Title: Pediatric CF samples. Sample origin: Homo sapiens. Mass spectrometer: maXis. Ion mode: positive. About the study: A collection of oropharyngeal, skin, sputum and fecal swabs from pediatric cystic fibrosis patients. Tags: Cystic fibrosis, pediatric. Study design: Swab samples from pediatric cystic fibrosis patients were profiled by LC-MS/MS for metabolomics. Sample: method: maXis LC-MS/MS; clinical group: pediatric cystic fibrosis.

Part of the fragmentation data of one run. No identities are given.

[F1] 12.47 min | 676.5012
663.4572	4
366.1366	14
365.1333	100
338.1065	8
337.1018	43
273.1844	3

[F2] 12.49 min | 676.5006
663.4540	7
611.4922	5
607.3931	5
563.3680	3
505.3291	3
447.2961	3
366.1380	15
365.1335	100
338.1041	6
337.1030	54
175.1294	4
117.0865	4

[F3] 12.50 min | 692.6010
690.6867	6
690.5690	64
689.5737	29
689.5278	16
687.4301	7
679.4499	9
628.4523	6
627.4918	7
622.4102	5
582.5062	6
503.3230	6
474.3249	8
447.2936	6
421.0469	6
415.9326	8
387.7331	5
385.2181	6
380.7506	8
380.2825	7
379.2772	11
375.3206	6
353.2495	6
337.1035	10
283.2642	8
257.1500	6
256.2320	12
255.2293	100
251.1787	5
226.9487	6
224.1705	8
159.1316	6
157.0977	6
147.1149	14
133.0809	6
121.0966	6
105.0613	7

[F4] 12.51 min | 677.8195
664.4535	12
663.4530	36
608.3887	8
607.3900	16
551.3246	6
366.1382	17
365.1340	100
338.1044	8
337.1022	46
233.1713	4
226.9493	3
175.1277	4
117.0869	3

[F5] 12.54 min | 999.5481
686.4354	4
685.4343	13
338.1044	21
337.1020	100

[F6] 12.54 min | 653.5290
653.5298	28
339.1091	4
338.1048	21
337.1017	100

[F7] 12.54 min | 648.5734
338.1042	10
337.1009	100
264.2618	3
255.2285	24

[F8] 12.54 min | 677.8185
664.4539	30
663.4507	100
608.3901	10
607.3873	47
552.3289	4
551.3286	18
495.2653	4
366.1381	14
365.1329	82
338.1027	9
337.1020	38
233.1708	4
175.1304	4

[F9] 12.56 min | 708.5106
706.1471	5
705.8116	3
705.5648	7
705.4769	4
687.4667	7
687.1266	5
686.8033	6
665.4561	4
664.4531	20
663.4512	31
639.5250	3
609.4116	4
608.3954	22
607.3893	53
553.3297	4
552.3312	11
551.3286	44
496.2669	9
495.2635	28
439.2086	4
366.1390	21
365.1338	100
337.1100	3
261.2495	3

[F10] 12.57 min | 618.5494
618.5529	100
616.5307	25
616.4742	15
615.5309	48
599.5146	7
554.3493	7
551.3827	6
549.3800	8
505.2506	7
398.3799	8
395.3619	11
365.2955	8
360.0609	8
337.1015	9
336.2068	7
334.2754	31
333.2752	46
333.2225	12
332.2446	8
312.2921	17
311.2948	18
309.2752	7
303.1864	7
264.2664	14
254.2400	8
239.8399	8
217.1835	7
208.8916	10
208.2117	7
176.9352	7
175.1311	9
163.1396	10
157.0867	8
149.1304	7
123.1134	11
97.0614	11

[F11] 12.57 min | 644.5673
644.5641	100
642.5561	17
642.5049	37
641.5206	34
575.5026	39
497.3649	16
366.2679	13
358.2450	14
357.2360	17
345.1873	14
335.3181	12
334.3355	20
334.2871	16
333.2735	51
333.2090	30
331.2449	12
327.1924	24
325.1937	18
319.1848	88
317.1740	14
315.2870	13
307.1775	18
305.2453	16
303.1648	12
297.2773	14
283.2579	32
280.2912	12
255.2295	98
252.2656	15
247.2424	12
235.2434	20
195.1745	16
193.1209	12
177.1635	15
151.1092	12
135.1108	14

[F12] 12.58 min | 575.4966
575.4955	100
573.4742	3
375.3195	3
367.1377	6
365.1577	3
365.1211	4
338.1048	9
337.1018	26
335.2627	3
334.2756	5
333.2729	16
310.2882	4
305.2452	3
281.2786	6
267.2599	3
265.1962	3
261.1115	14
235.1350	4
233.0867	6
199.7657	4
151.0666	4
142.9646	3
126.1362	3
93.0636	3

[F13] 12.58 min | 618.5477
618.5480	100
616.5722	17
616.5128	10
615.5261	14
609.6447	4
601.6483	5
583.3862	7
496.3218	6
460.4190	4
448.2897	5
429.2684	4
409.2549	6
365.2317	5
337.2138	6
334.2849	14
333.2765	31
333.2371	5
333.2086	5
329.2400	6
311.3262	6
311.2952	23
309.2827	4
304.1960	5
303.2315	4
264.3082	8
264.2667	7
248.2426	5
196.1377	5
167.1073	5
149.1282	9
145.0938	4
135.1182	7
135.0977	6
125.1042	7
109.0972	12
107.0829	8

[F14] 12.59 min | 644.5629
642.5001	13
641.5496	11
605.4520	9
586.4002	9
576.5030	9
551.3126	8
527.3915	9
500.4205	10
500.3755	8
499.4116	8
387.3104	7
365.1573	6
365.1150	8
361.2286	12
339.1167	7
337.1126	7
333.2670	17
327.2261	6
326.8696	7
319.1871	39
309.2720	9
307.1919	6
303.1889	9
301.1673	7
286.1953	11
264.2634	7
256.2327	11
255.2272	100
221.1173	8
203.1725	8
177.1093	7
176.1419	10
163.1437	7
127.1085	7
111.0777	7
95.0822	19

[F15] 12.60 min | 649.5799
338.1053	15
337.1022	100
283.2601	3
256.2311	6
255.2294	21

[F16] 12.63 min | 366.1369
366.1330	100
349.1937	38
227.1810	34
131.0804	40
105.0333	38

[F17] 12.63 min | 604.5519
602.5162	7
540.4033	3
518.3788	4
367.1378	5
366.1345	6
365.1304	15
338.1015	7
318.2267	3
311.2933	5
307.1795	4
287.0998	4
265.2773	4
265.2476	11
263.2415	4
256.2323	10
256.2077	5
255.2289	100
253.2253	3
251.1139	3
235.1133	4
221.1835	6
189.1590	3
185.0114	3
183.0680	7
161.1308	4
149.1307	5
137.1292	5
127.0710	3
125.1290	5
115.0722	6
93.0655	4
83.0808	5

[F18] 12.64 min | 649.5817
338.1062	16
337.1017	100
255.2280	20

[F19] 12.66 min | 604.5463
602.6044	4
602.4354	8
601.4907	3
457.3515	4
373.3193	4
366.1287	10
365.1294	11
350.2514	4
338.3487	6
326.1924	4
309.2776	5
292.1954	8
283.2586	6
265.2535	6
265.1486	4
261.1485	5
261.0582	4
259.1453	4
256.2323	26
255.2271	100
247.2300	4
235.0587	7
234.1179	6
203.1810	3
191.1363	4
190.0165	4
189.1604	4
158.9572	5
151.1043	6
147.1291	5
139.1111	7
135.1105	4
125.0524	5
95.0789	8
93.0645	5

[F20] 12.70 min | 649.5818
338.1076	13
337.1019	100
255.2278	11

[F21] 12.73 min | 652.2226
339.1115	4
338.1070	17
337.1030	100
255.2281	3

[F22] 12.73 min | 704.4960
702.6192	3
702.5448	4
701.5499	9
679.4576	5
663.4533	10
639.5240	5
637.4993	3
621.3969	5
563.3737	4
561.3549	4
525.3435	4
505.3344	8
484.3738	4
467.3066	5
448.2970	4
447.2937	5
445.2759	3
409.2630	4
389.2480	7
366.1373	18
365.1339	100
345.2330	3
273.2051	3
269.2480	3
267.1790	4
267.1540	4
247.8279	4
233.1700	7
226.9450	4
215.1417	6
206.1347	5
185.1144	4
175.1311	8
157.1194	5
117.0874	6
111.0872	3

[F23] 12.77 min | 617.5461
617.5458	92
615.5300	100
614.5200	4
334.2756	4
333.2728	27
311.2935	6
303.1915	4

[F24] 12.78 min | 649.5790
338.1062	22
337.1018	100
255.2301	16

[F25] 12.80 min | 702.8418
700.5899	11
700.5585	11
680.4735	8
679.4637	35
674.5107	11
621.4260	20
611.4012	10
563.3785	29
561.3680	18
525.3478	15
505.3391	38
487.3303	10
467.3054	15
447.2878	30
445.3143	9
438.7817	9
409.2602	9
407.2985	10
389.2473	18
380.2474	9
371.2327	15
367.2747	16
365.1325	100
360.2459	15
331.2434	8
313.1933	18
307.2642	14
291.2147	29
262.1934	9
233.1758	26
186.1197	13
175.1283	37
159.1352	18
157.1199	19
117.0881	35
115.0712	22

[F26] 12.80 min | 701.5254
699.5120	35
698.5416	44
697.5565	17
679.4612	47
670.9564	16
621.4190	21
619.3942	19
563.3826	22
561.3571	18
540.4174	15
505.3366	43
503.8758	15
503.3154	22
496.8364	20
496.3336	17
493.8580	19
447.2913	49
445.2833	19
439.3588	15
437.2793	16
409.2633	26
389.2408	21
380.2484	26
360.2494	16
349.2492	16
309.2219	17
307.2567	27
291.2162	17
273.1830	41
233.1714	100
226.9503	23
215.1434	32
175.1328	47
157.1185	35
117.0885	25
115.0703	32

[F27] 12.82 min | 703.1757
701.5311	10
699.9783	6
679.4624	14
621.4212	18
563.3770	15
525.8420	8
506.3396	6
505.3395	10
504.3172	8
503.3192	10
496.3269	12
467.8095	6
467.3093	9
465.8400	7
447.2935	20
445.2662	8
438.2862	9
429.2776	7
409.2634	9
408.7620	6
389.2521	13
365.1342	100
342.2200	6
308.2684	7
291.2150	12
234.1747	7
233.1700	29
215.1390	7
206.1325	7
186.1191	8
175.1283	11
157.1207	10
137.1008	6
117.0861	15
115.0708	14
87.0388	7

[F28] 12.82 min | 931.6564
929.7737	6
929.7078	5
928.7112	4
927.7076	5
861.2620	3
618.5454	9
617.5474	18
616.5306	15
615.5275	31
614.5204	3
475.3116	3
367.3696	3
366.1306	4
365.1331	18
339.1088	3
338.1068	11
337.1016	100
331.2252	3
291.1534	3
283.1863	3
226.9530	4
207.1019	4
195.1076	3
158.9621	4
145.1049	3

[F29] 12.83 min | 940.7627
940.7545	70
938.7547	16
936.7497	9
902.5973	10
807.6178	6
804.5375	8
766.6044	6
638.9658	7
619.3865	9
601.5527	8
571.4037	7
557.4250	8
463.3339	9
441.2736	6
434.9492	8
427.2524	6
394.3063	7
393.2288	7
385.2752	6
371.2297	8
336.2221	9
328.1064	8
321.1558	7
311.2887	8
284.2607	8
283.2604	100
279.2364	9
279.1160	7
274.1246	9
226.9467	23
178.1193	13
133.0845	8
131.0642	9
117.0888	10
111.1095	7
99.0415	11

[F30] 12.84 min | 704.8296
701.5334	4
679.4628	8
639.5197	3
621.4248	6
603.4018	5
563.3749	7
525.8480	6
505.3272	7
467.3101	3
447.2874	10
438.2852	9
429.2727	3
409.2639	4
389.2478	9
387.2308	4
380.7414	5
379.2439	5
366.1342	14
365.1335	100
361.2341	7
331.2539	3
331.2057	4
313.1951	5
305.8667	3
292.2205	3
291.2142	11
283.2567	4
273.1885	3
267.1669	5
233.1707	15
215.1419	7
176.1315	4
175.1323	10
157.1165	8
117.0880	5
115.0704	3

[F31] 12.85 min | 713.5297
711.5757	30
711.5141	18
710.5735	9
709.5660	9
688.1550	7
649.5386	9
646.4733	9
645.5350	16
644.5756	7
643.5561	19
575.4988	12
408.3023	8
403.2438	21
402.2381	20
401.2270	100
367.3529	12
363.2307	8
346.2446	8
345.2774	7
342.6935	7
340.1978	8
337.1076	10
332.2237	8
329.2035	8
317.1611	10
274.1807	9
251.0367	8
233.0296	11
217.1124	9
205.0354	28
203.1448	10
189.1180	7
184.8840	8
177.0359	8
149.1287	8
145.0976	9

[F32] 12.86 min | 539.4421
539.4384	28
537.5228	8
481.2629	6
328.2174	8
311.1586	7
283.2803	13
282.2803	7
281.2955	7
269.1276	8
267.1526	5
266.2806	12
227.2438	8
227.1393	100
185.0851	8
175.1133	10
175.0125	5
174.9903	7
132.9815	8
108.0861	6
107.9592	6
105.0650	7
87.9718	9

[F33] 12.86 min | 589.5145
589.5106	100
587.5437	8
587.4929	20
448.2227	4
405.0112	3
385.1699	5
366.1321	6
337.0806	7
334.2719	10
333.2769	12
332.2566	4
331.6718	4
331.2675	7
311.2953	14
281.2593	4
266.2499	6
265.2332	4
261.1967	4
255.2260	5
247.2358	10
247.0961	7
246.2129	4
244.0340	5
216.1886	5
191.1744	8
187.1151	5
184.8886	4
158.9581	4
121.0812	5
111.1155	6
109.0969	4
97.0953	5

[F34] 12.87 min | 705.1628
703.5554	3
679.4639	11
622.4243	4
621.4128	11
564.3842	5
563.3788	6
561.3580	3
525.3464	3
505.3314	13
504.3275	3
496.8339	3
467.8303	3
467.3087	7
447.2908	9
409.2658	3
389.2485	12
380.2460	6
379.2471	6
366.1390	10
365.1349	100
331.2114	5
330.2108	3
302.2052	5
291.2141	5
273.1848	7
255.1563	4
244.1587	5
233.1743	10
231.1560	3
215.1599	5
215.1435	5
186.1217	9
175.1287	19
157.1153	3
117.0868	6
108.0816	3

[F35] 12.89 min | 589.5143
589.5093	100
587.5570	7
587.5054	17
587.4322	4
586.5521	6
393.3535	4
337.1012	5
335.2816	7
335.0941	4
334.2753	14
333.2722	26
333.2174	5
313.2494	4
311.2878	8
310.2773	4
309.2949	5
290.2222	4
274.1069	4
265.2480	4
261.1808	4
247.2326	5
245.2228	5
205.1904	5
201.1614	4
161.1300	5
154.1681	4
153.1566	5
153.1145	5
149.1302	6
147.0082	4
143.1306	5
139.1048	4
135.1099	7
121.0957	5
111.1169	8

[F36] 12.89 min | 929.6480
927.7062	12
927.6387	5
926.7568	4
926.7235	4
925.7014	5
731.1402	3
618.5544	4
617.5423	17
616.5403	15
615.5284	53
613.5216	6
366.1395	5
365.1355	24
338.1049	15
337.1008	100

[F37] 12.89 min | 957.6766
957.6791	3
955.7084	4
617.5484	7
616.5400	4
615.5308	18
366.1399	25
365.1335	100
338.1049	3
337.1029	4
226.9486	15

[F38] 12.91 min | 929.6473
927.7084	9
926.7538	4
618.5460	5
617.5498	12
616.5354	22
615.5314	38
613.5242	5
589.5110	4
366.1425	4
365.1317	15
338.1067	13
337.1017	100

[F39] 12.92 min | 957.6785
957.6829	4
955.7507	5
955.6858	7
643.5660	5
618.5479	4
617.5430	7
616.5317	10
615.5274	23
366.1381	30
365.1338	100
337.1046	4
331.1803	3
226.9492	8

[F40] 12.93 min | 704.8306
701.5454	6
680.4656	7
679.4603	14
622.4307	6
621.4144	15
564.3731	5
563.3768	16
506.3380	8
505.3352	12
503.3174	6
496.3235	7
467.3067	7
448.2956	6
447.2925	24
445.2749	9
409.7608	6
409.2667	12
390.2562	7
389.2457	21
380.2402	5
366.1351	14
365.1344	100
349.2536	5
331.2041	6
313.1951	5
302.2075	10
291.2145	16
273.1879	7
245.1652	5
244.1634	9
233.1744	13
186.1218	12
175.1284	23
157.1166	14
117.0868	27
108.0814	11
